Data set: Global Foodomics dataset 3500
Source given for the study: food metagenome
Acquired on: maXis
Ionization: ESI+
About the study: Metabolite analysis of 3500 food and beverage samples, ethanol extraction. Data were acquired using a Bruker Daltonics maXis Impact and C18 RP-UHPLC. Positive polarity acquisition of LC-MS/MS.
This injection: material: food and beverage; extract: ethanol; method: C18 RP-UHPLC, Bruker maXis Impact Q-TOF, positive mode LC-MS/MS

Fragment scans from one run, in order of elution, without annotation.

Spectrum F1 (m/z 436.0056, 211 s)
{"moz": [70.067, 84.082, 86.098, 101.072, 110.068, 116.072, 129.102, 141.100, 155.082, 169.099, 199.106, 216.133, 227.100, 237.135, 244.129, 315.202],
 "int": [96, 34, 32, 29, 31, 62, 100, 68, 34, 55, 39, 36, 42, 29, 42, 36]}

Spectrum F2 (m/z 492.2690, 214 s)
{"moz": [70.066, 86.097, 110.072, 129.101, 166.061, 183.149, 207.125, 209.140, 211.144, 215.139, 216.141, 235.119, 237.134, 330.693, 331.195, 334.189, 350.148, 352.161, 449.214, 450.246, 451.737, 454.266],
 "int": [32, 14, 19, 28, 20, 82, 15, 15, 33, 100, 11, 65, 11, 24, 14, 14, 13, 11, 27, 10, 14, 26]}

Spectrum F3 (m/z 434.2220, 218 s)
{"moz": [70.066, 84.044, 84.083, 110.072, 120.080, 129.102, 130.104, 166.062, 176.118, 181.061, 207.147, 223.156, 226.119, 244.126, 251.148, 263.140, 264.143, 289.158, 337.153, 351.249, 355.160, 360.689],
 "int": [19, 9, 24, 70, 22, 100, 8, 12, 32, 10, 11, 9, 21, 11, 12, 80, 16, 11, 16, 9, 13, 10]}

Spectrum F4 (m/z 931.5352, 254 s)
{"moz": [169.097, 169.133, 197.129, 298.179, 316.186, 317.192, 429.273, 610.337, 610.834, 666.882, 708.400, 708.904, 709.401, 717.402, 717.904, 718.402, 764.945, 765.434, 765.938, 773.941, 774.439, 931.535],
 "int": [6, 25, 37, 7, 100, 14, 6, 9, 6, 9, 35, 23, 14, 15, 15, 7, 15, 8, 7, 15, 8, 26]}

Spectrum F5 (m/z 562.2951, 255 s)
{"moz": [70.067, 120.081, 129.103, 136.075, 166.088, 169.130, 181.096, 197.127, 209.093, 217.131, 226.155, 245.124, 263.139, 264.142, 303.177, 326.170, 360.193, 373.226, 389.215, 518.275, 536.286, 537.288],
 "int": [13, 32, 17, 5, 9, 6, 8, 9, 5, 10, 32, 7, 100, 20, 4, 15, 5, 16, 10, 7, 29, 10]}

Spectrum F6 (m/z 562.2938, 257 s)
{"moz": [70.067, 120.081, 129.101, 136.075, 166.086, 169.133, 181.098, 197.131, 217.133, 226.158, 261.123, 263.139, 264.139, 279.175, 326.174, 355.212, 373.223, 389.219, 489.234, 518.273, 536.284, 537.290],
 "int": [19, 37, 15, 9, 11, 9, 6, 7, 9, 25, 8, 100, 9, 6, 18, 7, 12, 14, 6, 7, 20, 9]}

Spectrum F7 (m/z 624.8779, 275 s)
{"moz": [169.134, 197.129, 229.156, 393.972, 475.994, 477.990, 540.007, 558.018, 622.030, 623.033],
 "int": [6, 3, 3, 2, 2, 4, 10, 4, 100, 17]}

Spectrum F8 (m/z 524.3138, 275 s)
{"moz": [86.095, 91.056, 136.077, 137.079, 214.156, 215.142, 240.101, 249.160, 250.160, 258.110, 259.105, 271.176, 277.162, 288.206, 353.176, 371.191, 401.284, 514.364, 515.382],
 "int": [6, 6, 100, 11, 6, 4, 4, 29, 5, 9, 4, 9, 6, 7, 6, 7, 8, 8, 4]}

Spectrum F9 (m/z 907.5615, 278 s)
{"moz": [226.120, 229.152, 339.202, 340.164, 341.163, 341.221, 425.252, 436.221, 453.247, 454.249, 538.337, 539.336, 549.306, 566.328, 567.334, 651.421, 652.419, 662.388, 679.413, 680.415, 681.424, 907.562],
 "int": [4, 6, 5, 11, 4, 5, 6, 5, 42, 10, 21, 8, 8, 59, 21, 12, 5, 8, 61, 28, 6, 100]}

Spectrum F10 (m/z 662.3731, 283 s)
{"moz": [120.082, 148.061, 197.128, 199.107, 209.091, 245.113, 246.116, 296.197, 298.177, 342.180, 345.714, 355.159, 397.244, 398.252, 427.273, 455.264, 496.313, 497.317, 583.325, 584.327, 593.367, 622.031],
 "int": [7, 7, 6, 10, 6, 100, 13, 6, 22, 13, 8, 6, 29, 7, 9, 13, 24, 10, 22, 7, 7, 8]}

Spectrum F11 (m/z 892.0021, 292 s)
{"moz": [136.076, 169.135, 181.100, 183.151, 197.131, 211.146, 258.107, 292.129, 293.134, 310.213, 342.240, 343.241, 421.174, 615.870, 617.287, 681.414, 681.923, 682.423, 730.377, 745.940, 799.486, 892.002],
 "int": [63, 23, 34, 12, 16, 11, 16, 100, 16, 10, 40, 11, 71, 11, 13, 34, 16, 15, 14, 16, 11, 93]}

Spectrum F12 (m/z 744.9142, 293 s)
{"moz": [70.067, 169.134, 170.137, 183.149, 197.127, 229.155, 230.156, 241.083, 310.209, 338.135, 409.208, 410.212, 437.202, 438.208, 441.763, 470.271, 526.818, 550.285, 607.299, 624.883, 625.374, 686.404],
 "int": [14, 74, 7, 8, 20, 100, 8, 11, 8, 65, 41, 16, 64, 18, 8, 7, 7, 12, 9, 15, 14, 16]}

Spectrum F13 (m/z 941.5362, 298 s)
{"moz": [136.074, 169.134, 181.097, 197.129, 231.169, 258.111, 292.130, 293.131, 421.171, 422.174, 441.306, 617.295, 730.386, 730.952, 731.458, 731.963, 795.979, 825.955, 826.451, 882.490, 882.995, 941.537],
 "int": [43, 24, 32, 21, 17, 12, 100, 16, 81, 14, 27, 17, 21, 33, 23, 14, 13, 19, 18, 14, 12, 99]}

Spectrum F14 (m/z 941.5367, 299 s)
{"moz": [136.076, 169.136, 181.098, 183.148, 197.124, 211.144, 231.171, 275.100, 292.129, 293.134, 421.172, 422.174, 441.309, 442.309, 617.290, 730.375, 730.953, 731.455, 825.943, 826.954, 882.994, 941.538],
 "int": [48, 12, 31, 10, 10, 17, 20, 14, 100, 21, 62, 17, 25, 13, 12, 25, 19, 10, 10, 11, 11, 57]}

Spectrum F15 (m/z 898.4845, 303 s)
{"moz": [197.130, 227.102, 230.113, 296.196, 331.161, 340.187, 395.265, 397.247, 430.231, 455.266, 489.238, 490.242, 527.282, 583.323, 584.326, 608.344, 626.352, 707.411, 708.407, 725.420, 726.419, 809.417],
 "int": [15, 54, 30, 21, 28, 33, 15, 13, 12, 16, 56, 18, 15, 53, 23, 13, 29, 30, 16, 100, 37, 14]}

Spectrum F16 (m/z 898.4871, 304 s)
{"moz": [197.129, 227.102, 230.113, 263.142, 296.197, 331.163, 340.189, 342.181, 395.265, 430.234, 455.268, 489.238, 490.239, 496.312, 583.324, 584.327, 626.348, 707.405, 708.413, 725.421, 726.421, 809.421],
 "int": [22, 69, 38, 22, 38, 44, 31, 16, 21, 16, 22, 79, 24, 16, 62, 21, 32, 33, 18, 100, 43, 15]}

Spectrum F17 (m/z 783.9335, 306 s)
{"moz": [86.098, 197.130, 199.107, 227.102, 263.143, 296.194, 298.177, 340.188, 342.179, 346.213, 395.271, 397.247, 398.252, 455.265, 475.787, 478.304, 489.236, 490.241, 496.313, 497.315, 583.323, 584.328],
 "int": [12, 12, 41, 100, 22, 9, 23, 47, 19, 9, 8, 41, 9, 25, 11, 8, 59, 22, 57, 15, 64, 15]}

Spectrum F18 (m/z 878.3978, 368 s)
{"moz": [308.126, 309.128, 326.136, 327.141],
 "int": [100, 17, 13, 2]}

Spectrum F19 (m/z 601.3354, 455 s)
{"moz": [95.086, 98.984, 155.010, 173.021, 184.074, 185.078, 261.038, 267.272, 317.064, 341.305, 342.309, 343.304],
 "int": [2, 3, 16, 2, 41, 3, 5, 4, 3, 100, 25, 3]}

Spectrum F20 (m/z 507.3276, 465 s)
{"moz": [367.322, 368.323, 421.221, 461.264, 507.331],
 "int": [28, 7, 6, 5, 100]}

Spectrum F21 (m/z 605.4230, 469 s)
{"moz": [184.074, 605.423],
 "int": [11, 100]}

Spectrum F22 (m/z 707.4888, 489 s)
{"moz": [184.074, 247.205, 707.491],
 "int": [15, 5, 100]}

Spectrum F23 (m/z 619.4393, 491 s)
{"moz": [184.073, 287.950, 289.944, 329.956, 331.952, 333.951, 351.958, 353.956, 393.969, 395.969, 413.976, 415.970, 455.989, 457.980, 475.994, 477.990, 478.989, 540.005, 541.012, 558.017, 559.015, 619.439],
 "int": [12, 2, 3, 2, 6, 2, 3, 3, 10, 3, 6, 7, 12, 3, 13, 20, 2, 53, 3, 19, 2, 100]}

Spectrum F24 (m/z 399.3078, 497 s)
{"moz": [175.014, 231.077, 399.310],
 "int": [12, 10, 100]}

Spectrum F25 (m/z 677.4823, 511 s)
{"moz": [124.996, 184.073, 677.484],
 "int": [3, 27, 100]}

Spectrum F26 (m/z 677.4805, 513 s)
{"moz": [184.073, 185.076, 677.479],
 "int": [100, 4, 50]}

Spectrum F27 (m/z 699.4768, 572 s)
{"moz": [184.070, 699.477],
 "int": [5, 100]}

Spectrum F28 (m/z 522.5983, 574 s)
{"moz": [184.075, 381.333, 520.583, 522.597],
 "int": [8, 4, 5, 100]}

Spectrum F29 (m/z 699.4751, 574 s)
{"moz": [109.101, 184.074, 699.475],
 "int": [3, 5, 100]}

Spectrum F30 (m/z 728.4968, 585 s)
{"moz": [184.075, 334.138, 335.259, 389.257, 728.495],
 "int": [6, 2, 7, 2, 100]}

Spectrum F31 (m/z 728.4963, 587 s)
{"moz": [184.075, 277.215, 335.257, 341.314, 585.493, 589.485, 590.487, 725.440, 725.984, 728.496],
 "int": [4, 3, 2, 2, 4, 3, 2, 2, 2, 100]}

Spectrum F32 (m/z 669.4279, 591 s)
{"moz": [451.375, 646.436, 646.920, 647.421, 667.398, 669.430],
 "int": [3, 5, 5, 3, 11, 100]}

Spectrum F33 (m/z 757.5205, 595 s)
{"moz": [109.100, 125.002, 184.073, 185.075, 277.217, 334.140, 335.256, 337.273, 359.259, 390.274, 426.241, 575.502, 615.500, 755.462, 757.518],
 "int": [2, 3, 100, 2, 6, 3, 4, 2, 3, 2, 2, 2, 8, 7, 88]}

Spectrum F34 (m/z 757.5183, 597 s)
{"moz": [117.090, 125.003, 184.074, 185.078, 277.215, 335.257, 615.499, 616.499, 755.459, 757.519],
 "int": [2, 2, 77, 3, 3, 2, 6, 2, 6, 100]}

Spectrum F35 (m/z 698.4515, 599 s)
{"moz": [601.520, 675.455, 675.952, 676.958, 698.450],
 "int": [2, 6, 3, 3, 100]}

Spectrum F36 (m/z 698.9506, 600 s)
{"moz": [184.076, 417.246, 675.451, 675.953, 676.450, 698.950],
 "int": [3, 3, 9, 8, 3, 100]}

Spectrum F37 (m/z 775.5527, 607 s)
{"moz": [117.091, 175.136, 179.143, 184.073, 185.076, 186.123, 195.004, 318.150, 389.251, 447.291, 505.333, 535.434, 563.379, 601.521, 602.523, 603.526, 617.510, 621.422, 658.444, 738.503, 772.547, 773.554],
 "int": [4, 3, 2, 100, 5, 4, 3, 2, 4, 4, 6, 6, 4, 23, 11, 3, 7, 4, 4, 2, 12, 5]}

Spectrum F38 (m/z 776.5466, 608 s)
{"moz": [117.092, 157.106, 175.132, 184.073, 185.076, 224.104, 341.306, 389.251, 447.293, 505.333, 535.442, 563.376, 601.518, 602.521, 603.527, 617.516, 618.513, 621.415, 658.445, 679.466, 737.503, 773.552],
 "int": [7, 4, 4, 100, 8, 4, 5, 9, 7, 8, 7, 5, 29, 13, 9, 7, 4, 5, 4, 6, 3, 5]}

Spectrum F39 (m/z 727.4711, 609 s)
{"moz": [87.041, 184.072, 475.296, 704.461, 704.964, 727.471],
 "int": [3, 4, 2, 4, 3, 100]}

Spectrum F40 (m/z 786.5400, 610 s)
{"moz": [184.074, 185.076, 505.332, 783.570, 784.496, 784.577, 786.538],
 "int": [100, 10, 2, 6, 2, 3, 81]}

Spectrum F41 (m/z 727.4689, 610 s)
{"moz": [184.076, 475.285, 533.339, 704.467, 704.975, 705.466, 727.470],
 "int": [3, 1, 2, 5, 5, 3, 100]}

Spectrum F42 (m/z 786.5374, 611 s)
{"moz": [184.073, 185.076, 783.577, 784.476, 784.572, 786.541],
 "int": [100, 10, 8, 3, 3, 78]}

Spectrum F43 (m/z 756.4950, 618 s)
{"moz": [87.044, 184.073, 185.074, 200.121, 337.276, 339.291, 457.231, 475.291, 533.320, 591.366, 617.524, 649.407, 733.493, 733.985, 756.491],
 "int": [2, 31, 2, 2, 2, 2, 6, 3, 2, 2, 2, 2, 5, 5, 100]}

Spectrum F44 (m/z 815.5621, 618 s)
{"moz": [184.074, 185.079, 505.337, 815.561],
 "int": [79, 7, 3, 100]}

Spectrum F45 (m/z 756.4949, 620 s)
{"moz": [87.043, 109.103, 145.089, 184.074, 306.276, 337.279, 457.231, 533.324, 591.372, 617.514, 618.510, 649.419, 733.482, 734.000, 734.490, 756.491],
 "int": [1, 1, 1, 17, 2, 3, 5, 1, 2, 5, 2, 2, 3, 4, 2, 100]}

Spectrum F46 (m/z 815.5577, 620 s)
{"moz": [157.104, 184.074, 185.080, 389.250, 447.292, 505.343, 563.375, 621.421, 679.460, 738.504, 815.560],
 "int": [2, 25, 2, 2, 2, 1, 2, 2, 1, 1, 100]}

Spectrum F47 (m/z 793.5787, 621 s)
{"moz": [87.045, 99.083, 101.097, 108.088, 115.075, 117.077, 117.092, 137.107, 157.123, 175.132, 184.073, 185.081, 190.899, 233.177, 425.308],
 "int": [4, 3, 4, 14, 6, 3, 8, 4, 3, 14, 100, 5, 3, 5, 4]}

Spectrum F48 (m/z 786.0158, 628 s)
{"moz": [87.046, 125.001, 184.073, 185.077, 359.260, 417.252, 461.204, 533.332, 647.504, 762.508, 763.017, 763.519, 782.574, 783.581, 784.497, 786.016],
 "int": [2, 3, 100, 9, 2, 2, 3, 3, 4, 5, 4, 2, 3, 3, 3, 98]}

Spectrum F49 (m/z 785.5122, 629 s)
{"moz": [184.073, 185.076, 186.078, 417.241, 475.287, 533.333, 762.511, 782.571, 783.573, 785.512],
 "int": [68, 5, 2, 2, 2, 1, 3, 2, 3, 100]}

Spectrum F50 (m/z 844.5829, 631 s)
{"moz": [117.090, 175.136, 184.072, 505.334, 563.370, 621.418, 679.453, 737.501, 784.489, 844.578],
 "int": [2, 1, 4, 1, 2, 2, 2, 1, 1, 100]}

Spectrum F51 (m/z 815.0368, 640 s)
{"moz": [184.074, 417.246, 475.284, 591.369, 649.415, 707.452, 766.508, 791.535, 792.037, 792.525, 793.043, 812.551, 815.036],
 "int": [4, 2, 2, 3, 2, 1, 2, 2, 2, 1, 2, 2, 100]}

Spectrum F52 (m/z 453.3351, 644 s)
{"moz": [187.037, 188.039, 453.337],
 "int": [100, 9, 27]}

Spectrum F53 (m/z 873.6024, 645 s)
{"moz": [157.108, 186.125, 503.321, 575.510, 576.512, 577.512, 591.496, 592.499, 597.491, 598.502, 599.497, 600.508, 615.500, 616.500, 679.463, 737.522, 871.743, 873.602],
 "int": [2, 2, 1, 9, 4, 2, 4, 2, 2, 1, 3, 2, 7, 4, 2, 1, 2, 100]}

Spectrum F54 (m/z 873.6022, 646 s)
{"moz": [175.133, 233.176, 279.233, 447.298, 505.336, 506.343, 575.502, 576.507, 591.497, 599.510, 615.499, 616.503, 621.417, 679.461, 680.458, 737.506, 795.539, 871.734, 873.600],
 "int": [1, 1, 1, 2, 2, 1, 5, 2, 5, 2, 10, 4, 2, 2, 2, 1, 1, 1, 100]}

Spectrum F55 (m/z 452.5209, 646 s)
{"moz": [187.038, 270.310, 452.520],
 "int": [13, 4, 100]}

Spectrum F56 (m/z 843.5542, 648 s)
{"moz": [87.045, 184.074, 200.119, 203.128, 206.137, 359.211, 417.253, 475.289, 533.329, 591.376, 649.419, 707.446, 765.502, 820.562, 821.054, 821.556, 823.538, 841.568, 843.555],
 "int": [2, 1, 2, 2, 1, 1, 2, 3, 2, 2, 2, 1, 1, 2, 1, 2, 2, 2, 100]}

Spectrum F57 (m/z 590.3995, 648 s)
{"moz": [310.309, 587.549, 590.397],
 "int": [11, 9, 100]}

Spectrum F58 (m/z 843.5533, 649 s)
{"moz": [87.045, 184.072, 206.139, 229.143, 359.203, 417.245, 475.284, 533.326, 591.365, 649.412, 650.410, 707.456, 765.513, 820.545, 821.056, 823.535, 841.084, 841.539, 843.554],
 "int": [3, 2, 1, 1, 1, 2, 2, 2, 2, 1, 1, 2, 1, 2, 2, 1, 2, 2, 100]}

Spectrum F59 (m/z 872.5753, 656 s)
{"moz": [200.121, 261.229, 359.202, 475.282, 533.326, 575.504, 576.507, 577.515, 591.373, 591.504, 615.494, 616.511, 649.411, 707.442, 765.507, 823.544, 849.566, 851.076, 870.108, 870.591, 872.577],
 "int": [2, 2, 2, 2, 3, 4, 2, 2, 4, 2, 3, 2, 2, 1, 1, 1, 2, 1, 2, 1, 100]}

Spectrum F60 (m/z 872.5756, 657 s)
{"moz": [87.045, 200.122, 417.247, 475.285, 533.326, 575.499, 576.505, 591.374, 615.499, 649.417, 650.407, 707.452, 765.503, 823.550, 850.069, 851.597, 870.108, 870.594, 872.577],
 "int": [3, 1, 3, 3, 3, 3, 2, 3, 4, 3, 1, 2, 3, 1, 2, 1, 2, 1, 100]}

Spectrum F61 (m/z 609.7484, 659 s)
{"moz": [280.264, 282.280, 310.304, 563.376, 563.553, 609.749],
 "int": [8, 5, 8, 6, 5, 100]}

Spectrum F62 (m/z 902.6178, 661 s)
{"moz": [117.093, 186.125, 389.254, 447.297, 563.365, 597.486, 598.497, 599.513, 600.510, 603.540, 621.423, 679.458, 795.545, 796.543, 899.709, 900.728, 902.624],
 "int": [2, 3, 2, 3, 3, 4, 3, 2, 2, 2, 2, 2, 2, 2, 3, 2, 100]}

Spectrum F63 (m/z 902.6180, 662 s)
{"moz": [115.077, 175.136, 186.126, 215.145, 337.167, 389.253, 563.365, 564.371, 597.500, 598.518, 599.506, 600.504, 602.525, 619.509, 621.421, 680.474, 737.499, 795.551, 899.712, 900.740, 902.623],
 "int": [2, 2, 2, 2, 4, 3, 2, 2, 5, 2, 5, 2, 2, 2, 3, 2, 2, 2, 2, 2, 100]}
